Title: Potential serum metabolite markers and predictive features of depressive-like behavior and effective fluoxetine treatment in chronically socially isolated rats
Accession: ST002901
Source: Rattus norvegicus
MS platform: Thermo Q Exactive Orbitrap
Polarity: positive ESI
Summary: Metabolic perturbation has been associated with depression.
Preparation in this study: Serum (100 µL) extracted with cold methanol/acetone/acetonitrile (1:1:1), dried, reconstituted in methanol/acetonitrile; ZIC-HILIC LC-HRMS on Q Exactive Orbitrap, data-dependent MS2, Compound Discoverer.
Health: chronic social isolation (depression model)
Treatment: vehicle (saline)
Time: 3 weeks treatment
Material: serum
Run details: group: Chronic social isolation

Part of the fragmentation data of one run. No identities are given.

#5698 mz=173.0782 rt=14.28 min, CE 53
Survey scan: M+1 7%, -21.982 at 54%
Minor	58.0315
Intermediate	173.0779, 84.0814, 162.9277
Dominant	86.0967

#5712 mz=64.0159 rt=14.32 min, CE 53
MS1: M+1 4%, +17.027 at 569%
Dominant	54.2660, 56.7157

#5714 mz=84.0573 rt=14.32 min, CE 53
Intermediate	79.0898
Dominant	56.0499

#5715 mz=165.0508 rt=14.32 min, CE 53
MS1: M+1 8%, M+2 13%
Dominant	91.0547, 55.2182, 67.5076, 74.0405, 56.3709, 53.9920

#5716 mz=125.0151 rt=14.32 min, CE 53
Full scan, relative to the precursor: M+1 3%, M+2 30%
Intermediate	90.0401
Dominant	125.0158

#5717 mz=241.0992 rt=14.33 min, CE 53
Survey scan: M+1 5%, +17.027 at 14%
Intermediate	241.0993, 165.9171, 65.9766
Dominant	128.0162, 127.0124

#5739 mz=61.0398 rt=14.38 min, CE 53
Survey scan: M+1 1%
Minor	61.0845
Dominant	61.0401

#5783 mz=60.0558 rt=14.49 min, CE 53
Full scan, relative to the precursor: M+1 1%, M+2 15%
Intermediate	60.0812
Dominant	60.0561

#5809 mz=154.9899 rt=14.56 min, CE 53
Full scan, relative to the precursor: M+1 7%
Dominant	77.8662, 69.6742, 84.8822, 71.9444, 75.7582

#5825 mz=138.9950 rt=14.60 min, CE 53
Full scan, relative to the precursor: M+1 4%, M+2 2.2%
Dominant	92.1108, 91.9490, 113.9084, 107.1075

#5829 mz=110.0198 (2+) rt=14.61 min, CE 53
Dominant	92.8370, 146.5894, 61.4663, 146.6011, 50.8255

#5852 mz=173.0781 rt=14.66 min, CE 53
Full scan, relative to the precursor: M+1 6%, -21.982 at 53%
Minor	65.1685, 51.0463
Intermediate	173.0793, 134.7385, 98.1807, 50.7775, 94.2951, 51.2817
Dominant	86.0966

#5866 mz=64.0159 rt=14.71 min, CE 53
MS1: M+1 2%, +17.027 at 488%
Dominant	64.0186, 52.6684, 56.1440

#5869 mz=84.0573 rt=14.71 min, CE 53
Intermediate	58.9639
Dominant	56.0499

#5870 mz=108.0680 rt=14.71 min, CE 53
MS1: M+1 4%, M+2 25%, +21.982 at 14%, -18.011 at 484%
Dominant	104.6048, 60.2308, 83.1246

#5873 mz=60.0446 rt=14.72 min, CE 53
Minor	60.0449
Intermediate	60.0813
Dominant	60.0561

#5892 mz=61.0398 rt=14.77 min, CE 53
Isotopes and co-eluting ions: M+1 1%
Minor	52.5149, 53.4359
Dominant	61.0401

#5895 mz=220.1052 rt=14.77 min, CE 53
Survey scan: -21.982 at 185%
Intermediate	133.0371, 220.1071, 163.0309, 106.9806
Dominant	146.0695, 95.0608

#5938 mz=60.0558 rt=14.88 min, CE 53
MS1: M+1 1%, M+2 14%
Intermediate	60.0812, 60.0448
Dominant	60.0561

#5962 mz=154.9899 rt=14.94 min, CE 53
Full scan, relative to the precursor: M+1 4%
Dominant	72.9372, 58.8466, 71.1520

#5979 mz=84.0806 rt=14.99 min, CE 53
Dominant	84.0811, 56.0499

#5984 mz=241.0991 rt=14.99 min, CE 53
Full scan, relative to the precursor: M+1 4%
Intermediate	241.1010, 220.0485, 146.0164
Dominant	127.0126, 128.0159

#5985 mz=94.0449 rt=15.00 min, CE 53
Dominant	87.1123, 77.0427, 61.0269

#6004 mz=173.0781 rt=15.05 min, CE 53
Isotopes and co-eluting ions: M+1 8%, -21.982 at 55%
Intermediate	173.0791, 87.1361, 82.2374, 68.1697, 52.4101
Dominant	86.0967

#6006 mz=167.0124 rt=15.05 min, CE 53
Dominant	83.9426, 65.0347, 99.5522, 66.4889, 78.6433, 163.1643, 109.6310, 72.4675

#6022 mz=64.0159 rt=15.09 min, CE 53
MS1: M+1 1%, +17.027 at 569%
Dominant	54.3600

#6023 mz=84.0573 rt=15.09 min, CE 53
Intermediate	80.7723, 59.8267, 55.2873
Dominant	56.0499

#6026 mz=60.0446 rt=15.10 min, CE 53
Minor	60.0449
Intermediate	60.0813
Dominant	60.0561

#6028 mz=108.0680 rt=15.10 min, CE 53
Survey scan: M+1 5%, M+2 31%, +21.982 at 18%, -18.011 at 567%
Dominant	105.5340, 62.3565, 91.6498, 54.5827

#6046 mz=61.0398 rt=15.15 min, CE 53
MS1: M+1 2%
Minor	61.0846
Dominant	61.0401

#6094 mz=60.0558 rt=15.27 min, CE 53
Minor	60.0448
Intermediate	60.0812
Dominant	60.0561

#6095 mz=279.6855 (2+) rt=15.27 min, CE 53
Minor	161.9545, 305.9541, 60.0813, 189.8895, 445.1422, 339.1378, 511.9623, 125.0154, 179.9151, 67.0545, 61.6070, 55.1970, 60.0378, 50.9793, 53.2250, 52.6286
Intermediate	84.0810, 206.1526, 120.0818, 279.6883
Dominant	58.0657, 70.0655

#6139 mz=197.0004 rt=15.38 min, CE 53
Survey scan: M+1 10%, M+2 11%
Intermediate	90.9480, 190.0470, 70.0649
Dominant	72.9374

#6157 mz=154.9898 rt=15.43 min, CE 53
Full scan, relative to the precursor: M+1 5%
Dominant	114.0668, 130.2877, 61.9134, 152.5463, 82.7262, 60.2781, 53.2819, 66.4209, 51.2936

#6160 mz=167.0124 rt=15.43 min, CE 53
Dominant	57.9351, 157.0918, 162.9729, 163.2726, 80.3976, 95.7809

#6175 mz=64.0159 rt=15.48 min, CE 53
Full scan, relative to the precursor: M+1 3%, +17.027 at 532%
Dominant	53.1943, 57.3096, 52.2380, 52.2464, 53.3748

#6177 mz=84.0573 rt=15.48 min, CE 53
Intermediate	61.7258, 54.7576
Dominant	56.0500

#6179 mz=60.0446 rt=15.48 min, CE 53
Intermediate	60.0812, 60.0449
Dominant	60.0561

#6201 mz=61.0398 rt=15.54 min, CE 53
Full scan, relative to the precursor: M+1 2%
Minor	61.0846
Dominant	61.0401

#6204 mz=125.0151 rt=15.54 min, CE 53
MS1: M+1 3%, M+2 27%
Intermediate	72.9223
Dominant	125.0154
